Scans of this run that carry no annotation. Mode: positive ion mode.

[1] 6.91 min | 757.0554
mz,intensity
655.338,16
467.188,14
298.134,19
284.125,19
251.146,21
240.129,15
238.118,20
237.130,28
213.157,22
213.085,23
212.099,18
209.099,35
201.121,18
186.120,16
185.162,35
185.124,15
185.089,22
183.112,18
181.102,20
169.096,24
166.060,20
159.089,30
157.094,15
141.101,25
136.075,53
129.101,86
120.080,69
110.070,100

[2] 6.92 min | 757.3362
mz,intensity
654.373,15
467.200,13
298.144,13
284.128,16
251.154,15
240.138,13
238.126,12
237.134,27
235.118,12
213.162,15
213.089,15
212.107,13
209.106,25
201.126,15
186.090,13
185.168,32
185.094,20
181.109,17
173.131,11
169.099,16
166.063,13
159.093,23
141.104,16
136.077,48
130.067,11
129.104,82
120.083,62
110.073,100

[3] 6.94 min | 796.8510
mz,intensity
767.456,14
654.371,13
298.144,17
284.127,21
283.146,14
251.152,17
238.122,13
237.137,34
213.089,19
212.106,14
209.142,14
209.107,21
201.125,13
186.091,11
185.168,34
185.131,16
185.095,18
181.108,16
171.116,18
169.100,13
166.065,11
159.092,19
156.079,13
141.104,14
136.078,44
129.104,74
120.083,53
110.073,100

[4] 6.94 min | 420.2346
mz,intensity
385.312,5
318.062,5
297.155,4
296.151,23
295.148,100
286.030,25
258.036,5
235.127,4
180.106,8
167.092,4
166.089,38
130.066,21
124.077,5

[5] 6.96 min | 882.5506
mz,intensity
609.355,17
584.308,17
447.246,17
350.224,22
284.134,22
251.155,18
240.141,16
237.138,48
235.119,22
213.166,19
213.092,23
212.109,24
209.109,29
207.118,18
201.129,18
186.128,27
185.168,32
185.097,17
169.101,23
166.067,19
159.094,18
157.102,19
156.082,18
141.105,18
136.078,64
129.105,74
120.084,79
110.074,100

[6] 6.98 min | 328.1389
mz,intensity
298.126,26
268.125,100
264.114,15
252.125,15
252.058,17
248.110,17
246.146,15
245.118,28
240.101,17
239.111,42
238.110,72
233.146,19
232.109,23
217.105,15
209.112,16
208.806,16
208.095,81
195.086,17
189.094,16
175.024,16
155.111,16
155.078,15
145.097,22
143.086,15
122.098,14
120.001,17
117.017,15
94.071,16

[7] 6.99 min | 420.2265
mz,intensity
417.339,8
411.666,5
403.252,5
365.132,4
361.098,4
309.079,4
303.166,6
296.145,27
295.143,100
293.134,5
286.022,10
280.118,8
279.119,7
258.033,5
247.150,5
236.127,5
233.130,6
181.055,5
180.101,18
179.084,8
170.107,5
166.084,50
164.071,8
135.114,4
131.062,6
130.065,20
105.072,4
91.053,6

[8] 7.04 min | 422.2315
mz,intensity
293.176,9
181.100,6
180.096,31
168.096,42
150.086,4
131.065,9
130.061,100
108.078,9

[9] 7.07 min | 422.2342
mz,intensity
295.142,5
293.179,10
275.170,5
181.103,7
180.097,36
169.102,4
168.098,41
150.086,5
138.087,4
131.065,9
130.062,100

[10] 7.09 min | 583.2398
mz,intensity
583.240,78
566.334,6
566.233,6
565.241,10
538.234,8
523.235,9
510.230,5
493.215,5
466.201,6
465.207,6
420.193,6
387.209,5
300.133,7
299.129,17
298.121,30
297.116,100
285.116,7
273.120,6
253.134,7
227.112,6
225.103,7
225.085,5
209.103,9
180.102,10
175.101,6
141.100,7
120.079,7
110.067,6

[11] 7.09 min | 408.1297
mz,intensity
408.130,59
348.315,8
339.212,9
331.158,8
330.141,27
310.063,9
309.075,18
288.131,7
286.085,8
279.203,8
270.132,21
268.117,10
268.087,9
264.075,22
263.073,31
256.118,100
243.116,14
242.105,13
240.080,9
239.082,10
230.099,8
193.116,8
188.062,9
187.111,10
187.062,11
181.049,7
159.113,14
109.101,7

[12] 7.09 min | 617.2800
mz,intensity
615.256,17
615.163,90
579.228,17
547.272,13
527.284,14
494.198,13
492.180,14
477.841,13
446.177,17
431.221,14
301.144,46
291.161,26
283.143,19
279.083,16
274.162,17
273.148,17
267.139,13
252.141,14
216.108,15
209.105,13
180.094,22
167.086,30
166.081,63
149.078,16
148.071,100
129.099,18
111.049,15
110.071,26

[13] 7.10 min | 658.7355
mz,intensity
655.335,24
655.256,22
538.212,29
465.245,20
298.131,22
248.102,19
238.118,30
228.171,19
213.077,21
212.097,31
209.135,41
209.098,63
201.114,37
186.168,26
185.159,35
185.120,26
181.099,27
173.084,23
169.093,35
166.056,23
159.090,26
158.087,20
157.129,30
141.098,27
136.073,42
129.100,88
120.077,74
110.069,100

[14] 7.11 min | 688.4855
mz,intensity
637.324,13
467.171,17
308.161,15
251.144,15
244.123,14
238.113,16
237.119,17
213.075,17
209.131,14
209.098,36
201.116,18
201.082,14
186.120,17
186.083,23
185.160,39
181.101,20
173.126,32
169.093,26
166.055,26
159.106,15
159.086,32
157.130,15
141.098,23
136.072,34
130.102,15
129.098,85
120.078,53
110.068,100

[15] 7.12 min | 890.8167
mz,intensity
626.813,11
553.296,17
451.236,12
428.246,12
417.196,13
350.203,16
298.134,13
272.120,18
240.126,12
237.127,21
225.096,13
213.153,22
213.078,11
212.096,21
201.117,11
186.121,11
185.158,35
183.108,13
169.092,21
167.083,14
159.086,18
136.072,44
132.079,12
130.097,14
129.099,87
121.083,13
120.078,35
110.068,100

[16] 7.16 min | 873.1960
mz,intensity
812.774,19
812.399,16
396.203,16
395.183,17
380.181,22
324.169,16
319.129,18
312.144,21
308.155,18
290.159,17
284.121,20
237.125,19
219.135,16
213.155,24
213.082,21
201.114,38
185.155,17
180.100,16
171.107,16
160.078,17
159.087,43
136.071,54
131.077,18
130.063,18
129.099,100
121.080,18
120.077,73
110.068,79

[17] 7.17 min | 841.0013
mz,intensity
767.414,18
655.334,19
654.340,17
528.214,19
481.257,17
326.192,17
298.133,20
286.139,18
284.118,18
237.126,24
216.092,22
213.152,26
213.083,22
209.096,29
187.104,18
186.118,18
185.157,52
185.122,17
185.087,19
181.099,21
169.092,21
159.084,29
155.109,17
141.098,25
136.072,57
129.098,79
120.077,90
110.068,100

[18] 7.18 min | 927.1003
mz,intensity
812.438,20
457.233,18
262.126,18
239.153,16
237.126,35
235.104,18
226.148,18
226.115,22
223.146,17
212.095,23
209.095,26
201.121,18
186.119,26
186.081,32
185.160,19
183.143,16
181.094,18
180.097,30
173.083,18
169.128,17
159.086,36
157.130,18
157.092,19
136.072,35
130.060,17
129.098,70
120.078,53
110.069,100

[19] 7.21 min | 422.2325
mz,intensity
420.224,7
394.143,7
298.153,7
297.148,17
296.134,8
294.167,6
287.113,8
257.016,6
256.144,16
255.143,100
243.124,7
223.118,7
219.102,10
209.131,6
199.118,19
191.091,6
186.098,10
185.099,9
182.092,9
180.096,9
168.097,22
138.087,16
131.862,8
131.061,10
130.061,95
117.978,7
108.076,6
92.064,6

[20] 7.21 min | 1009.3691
mz,intensity
895.949,25
821.906,27
726.355,27
682.314,25
674.894,24
604.326,27
500.237,25
473.177,34
364.148,27
355.189,25
327.193,25
283.129,34
255.174,25
246.127,24
237.123,27
228.130,27
221.108,25
213.151,38
199.103,26
185.159,63
159.084,42
156.075,32
143.113,25
141.095,25
136.073,45
129.099,69
120.077,60
110.067,100

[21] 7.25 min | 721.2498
mz,intensity
654.355,17
610.286,13
538.222,15
476.271,15
270.148,18
266.159,14
257.127,16
237.128,20
228.132,15
227.161,15
216.095,22
209.101,41
186.119,17
185.162,23
185.089,27
181.104,18
169.095,31
167.080,17
166.060,15
159.092,28
157.094,27
141.103,18
136.075,47
129.102,88
120.079,69
116.068,16
111.075,14
110.071,100

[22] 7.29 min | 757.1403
mz,intensity
654.356,31
467.192,18
428.236,20
284.127,36
237.136,35
226.122,18
223.159,18
213.160,28
212.104,21
209.102,34
201.120,23
199.106,21
189.087,20
187.075,29
185.165,29
185.132,19
185.093,19
183.154,18
181.107,23
169.098,27
159.090,44
141.102,42
136.077,47
131.083,27
130.064,22
129.103,76
120.081,68
110.072,100

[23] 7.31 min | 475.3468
mz,intensity
475.347,100
473.327,14
445.210,15
437.431,14
309.076,12
291.171,12
274.250,12
273.218,23
256.213,16
215.114,14
203.108,14
199.150,12
181.083,15
177.064,13
175.088,15
173.133,16
162.093,18
161.140,22
149.097,15
147.114,22
136.080,12
126.091,15
123.125,13
121.104,12
119.086,12
103.058,12
101.006,13
100.080,14

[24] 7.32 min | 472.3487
mz,intensity
457.146,39
456.335,40
399.342,38
382.317,40
381.323,57
273.227,75
256.220,40
255.210,80
238.075,38
226.132,41
217.158,45
213.162,47
183.146,39
175.153,48
173.140,51
170.934,39
166.087,51
161.136,100
160.133,43
159.127,40
151.112,38
149.128,50
147.119,98
145.099,41
138.126,40
126.076,38
121.105,40
109.105,58

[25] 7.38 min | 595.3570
mz,intensity
470.270,9
345.181,5
304.177,4
303.173,23
181.107,11
180.104,100
124.079,4
120.083,5

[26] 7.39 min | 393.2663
mz,intensity
393.266,100
355.278,11
344.156,7
334.241,9
333.242,19
328.268,14
315.037,7
297.222,9
289.157,9
276.209,7
276.143,7
273.147,7
269.106,7
267.100,7
226.182,7
215.184,11
201.165,12
181.999,7
175.125,7
171.037,7
165.052,7
163.040,8
148.127,8
145.100,8
133.100,7
109.105,9
108.090,9
102.062,8

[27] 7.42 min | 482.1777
mz,intensity
482.183,100
464.169,15
435.267,10
425.304,9
405.203,9
404.198,16
386.187,17
385.246,10
385.190,14
378.128,8
367.171,10
348.114,18
335.195,12
319.165,8
317.188,8
300.153,16
282.146,18
271.151,27
270.142,63
268.128,12
254.115,10
201.087,13
191.108,10
180.104,10
168.104,10
135.119,12
102.091,8
97.026,12

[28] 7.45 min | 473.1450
mz,intensity
473.147,100
471.254,3
453.288,4
436.339,4
427.320,4
391.339,3
376.986,3
376.118,3
361.140,10
344.009,3
341.107,6
287.192,4
259.176,4
251.102,3
201.898,4
199.148,4
191.127,3
177.128,3
171.112,4
161.133,5
157.067,3
150.093,4
149.135,3
145.098,4
143.094,4
140.070,5
123.116,8
119.084,5

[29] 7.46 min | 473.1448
mz,intensity
473.146,100
455.296,5
453.292,4
445.121,6
370.085,4
361.139,10
346.360,4
341.100,4
286.134,4
256.144,4
217.168,4
213.163,5
208.058,5
199.142,5
197.158,4
180.094,6
179.143,5
151.153,5
151.117,5
151.071,6
148.045,4
145.107,4
137.069,4
135.114,6
133.105,4
107.088,5
105.067,5
95.085,5

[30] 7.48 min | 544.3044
mz,intensity
485.233,12
383.196,6
341.184,11
181.103,5
180.099,8
177.085,4
163.114,13
162.112,100
103.040,4

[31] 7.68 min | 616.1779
mz,intensity
616.179,100
614.182,6
559.169,3
558.167,13
557.164,38
555.168,3
498.150,3

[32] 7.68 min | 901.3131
mz,intensity
618.183,10
617.180,44
616.177,100
614.182,8

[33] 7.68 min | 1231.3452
mz,intensity
1231.347,38
1229.338,6
617.176,17
616.172,56
615.169,100
613.179,10
597.164,6
572.181,11
571.179,27
557.163,4
498.150,7

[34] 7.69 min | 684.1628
mz,intensity
658.180,11
657.173,38
656.167,100
654.181,14
639.161,11
638.164,26
616.187,8
613.180,12
612.175,15
596.178,10
595.169,30
594.170,62
580.158,14
579.147,11
550.174,9
539.150,10
535.148,10
522.144,17
521.139,71
519.145,7
498.148,13
345.174,7
244.139,7
212.103,7
209.132,10
194.122,7
129.103,10
110.073,8

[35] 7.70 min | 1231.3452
mz,intensity
1231.343,28
1229.344,5
618.185,5
617.177,19
616.174,60
615.169,100
614.177,4
613.173,7
597.162,5
572.178,11
571.180,24
569.178,4
498.150,8

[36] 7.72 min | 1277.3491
mz,intensity
1234.356,5
1233.340,16
1232.349,36
1231.342,42
1230.355,4
1229.345,8
617.180,16
616.173,52
615.169,100
613.176,6
572.183,8
571.177,23

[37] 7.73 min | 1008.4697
mz,intensity
618.183,11
617.181,41
616.178,100
614.182,7

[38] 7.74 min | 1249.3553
mz,intensity
1233.343,14
1232.350,33
1231.349,38
1230.338,5
1229.350,8
1213.376,7
639.150,7
618.186,5
617.180,38
616.264,5
616.175,100
615.171,82
614.239,6
613.170,5
597.167,6
572.184,10
571.180,20
542.131,5
332.174,5
213.168,5
212.099,5
201.122,6
171.112,5
138.054,5
136.078,5
129.102,5
120.080,5
110.073,5

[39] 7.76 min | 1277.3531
mz,intensity
1234.343,4
1233.358,12
1232.354,33
1231.349,39
1229.358,8
618.183,9
617.175,14
616.176,42
615.171,100
613.173,8
597.151,4
572.184,7
571.182,20
136.076,4

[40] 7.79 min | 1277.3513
mz,intensity
1234.337,5
1233.354,19
1232.350,42
1231.344,61
1230.359,5
1229.330,9
1213.335,6
1201.216,5
704.483,5
632.557,5
618.133,6
617.176,17
616.253,7
616.174,68
615.167,100
614.183,6
613.167,15
572.184,7
571.179,16
557.208,4
557.171,5
498.207,4
498.157,5
495.228,6
456.247,5
266.156,5
173.082,5
159.113,6

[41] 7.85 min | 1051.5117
mz,intensity
644.233,6
618.191,7
618.181,6
617.183,44
616.176,100
478.304,5
436.285,6
398.214,5
383.199,5
278.151,6
277.119,5
276.182,6
261.170,6
244.093,6
242.149,5
229.120,6
217.137,6
211.144,5
201.100,6
187.108,6
185.098,10
180.104,6
169.094,7
159.087,8
136.074,9
129.103,13
120.080,10
110.073,13

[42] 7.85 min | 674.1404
mz,intensity
672.343,7
671.368,7
656.157,9
635.184,6
618.168,8
617.176,35
616.293,6
616.176,100
615.190,11
614.177,7
558.171,11
558.142,6
557.173,13
555.630,6
526.266,7
522.133,9
511.231,7
427.166,6
413.275,6
380.718,6
334.144,8
309.258,7
308.175,8
298.126,6
212.112,6
185.166,7
129.097,6
110.070,10

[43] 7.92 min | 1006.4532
mz,intensity
618.185,15
617.184,40
616.176,100
615.186,4
614.179,4
138.052,5
136.075,7
129.102,4
120.081,4

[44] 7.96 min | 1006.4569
mz,intensity
784.424,7
634.186,7
618.179,12
617.177,53
616.176,100
614.183,8
494.277,7
332.147,8
326.181,6
323.148,7
284.123,7
233.162,6
227.096,11
213.092,8
204.087,7
199.110,7
185.166,9
183.148,11
168.066,12
159.092,9
138.055,12
137.080,7
136.075,13
129.103,28
120.081,23
110.073,12
103.054,7
102.054,7

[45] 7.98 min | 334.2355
mz,intensity
334.235,100
303.110,9
269.194,9
264.122,8
259.108,9
250.101,8
249.143,9
234.049,13
225.202,8
223.116,8
222.126,11
209.204,8
203.088,9
185.050,9
183.137,8
179.063,8
177.016,8
162.926,9
160.994,9
160.112,9
155.969,8
152.013,9
145.094,13
144.007,8
140.105,9
134.063,9
123.044,52
112.078,11

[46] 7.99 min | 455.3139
mz,intensity
455.311,100
452.222,9
413.257,26
381.972,9
381.110,9
365.070,8
329.083,8
301.012,9
273.250,8
269.184,9
253.007,10
247.943,8
243.205,11
242.121,9
193.079,8
185.116,9
181.107,8
177.087,9
165.087,23
163.150,9
163.127,9
163.102,8
161.138,9
160.086,8
150.078,11
135.116,19
133.107,8
107.088,9

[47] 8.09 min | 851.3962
mz,intensity
439.198,5
438.193,32
437.270,5
437.193,100
173.131,5
159.092,7
136.075,7
129.102,9
120.079,12
110.070,6

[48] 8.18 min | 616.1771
mz,intensity
616.176,100
614.179,9
559.167,5
558.231,2
558.166,20
557.285,3
557.164,38
556.180,4
555.170,2
543.148,2
511.282,2
499.144,3
498.145,4
479.296,2
454.333,2
444.213,2
368.099,2
353.234,2
333.170,2
296.245,2
259.153,2
249.143,3
246.240,2
217.159,2
183.089,2
175.112,2
165.131,2
164.108,2

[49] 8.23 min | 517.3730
mz,intensity
517.375,100
515.348,25
505.423,7
488.430,7
487.381,14
487.371,11
434.213,8
429.782,8
395.222,7
341.260,7
339.151,8
334.140,7
331.190,7
317.220,7
310.834,7
301.233,9
291.089,7
282.123,7
260.165,7
249.182,8
194.138,7
192.149,8
190.130,7
184.998,8
163.114,7
140.067,8
135.114,8
46.959,8

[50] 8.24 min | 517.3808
mz,intensity
517.381,100
515.360,43
499.333,17
498.348,20
487.373,21
486.368,12
459.245,13
453.216,14
426.156,12
411.215,17
377.178,13
375.177,14
353.201,12
347.249,14
281.177,15
279.103,14
253.199,18
241.077,12
219.138,17
216.100,14
191.068,12
168.025,12
150.912,12
147.109,14
143.123,11
131.111,14
127.075,11
98.973,11

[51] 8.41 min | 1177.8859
mz,intensity
786.597,6
785.593,9
376.293,6
375.290,22
358.282,31
357.279,100
339.268,8

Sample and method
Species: Homo sapiens
Instrument: maXis
Study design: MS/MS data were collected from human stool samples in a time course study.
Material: stool
Method: maXis instrument, MS/MS
Title: Human Stool Study from Human Stool
Repository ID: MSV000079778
